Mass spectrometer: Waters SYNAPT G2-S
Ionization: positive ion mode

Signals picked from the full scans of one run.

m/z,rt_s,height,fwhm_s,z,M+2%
521.1757,684,2.9e3,47,-,-
332.0942,684,2.8e3,21,-,-
567.1601,684,2.7e3,46,-,-
485.0817,684,2.4e3,42,-,-
230.0968,688,5.2e3,12,-,-
629.8221,688,4.8e3,16,2,-
124.9376,688,4.7e3,16,-,-
186.1056,688,3.9e3,30,-,-
627.1960,688,2.9e3,16,-,-
678.1267,693,4.0e3,42,1,-
810.1330,693,3.3e3,42,-,-
752.3633,693,2.3e3,25,-,-
617.1262,693,1.9e3,47,-,-
550.1568,693,1.7e3,33,-,-
171.1490,693,1.4e3,38,-,-
721.1490,697,1.5e3,33,-,-
539.1490,697,1.4e3,35,-,-
310.1753,702,6.0e3,26,-,-
300.2016,702,3.7e3,42,-,-
421.0829,702,3.7e3,25,-,-
610.2804,702,1.9e3,17,-,-
674.2277,702,1.7e3,63,-,-
100.0758,702,1.4e3,21,-,-
435.1598,705,2.9e3,35,-,-
529.1083,705,1.3e3,37,-,-
103.0389,705,1.3e3,25,-,-
833.2377,710,5.5e3,89,-,-
207.0654,710,5.1e3,30,-,-
580.1407,710,3.0e3,72,-,-
468.0767,710,2.4e3,37,-,-
555.1243,710,1.7e3,37,-,-
208.1693,710,1.6e3,132,-,-
808.3034,710,1.2e3,33,-,-
156.0767,714,4.7e3,47,-,-
168.0655,714,3.9e3,25,-,-
835.2354,714,2.2e3,46,-,-
481.1835,714,2.0e3,72,-,-
175.1187,714,1.9e3,16,-,-
281.0503,714,1.4e3,37,-,-
712.1789,718,4.3e3,39,-,-
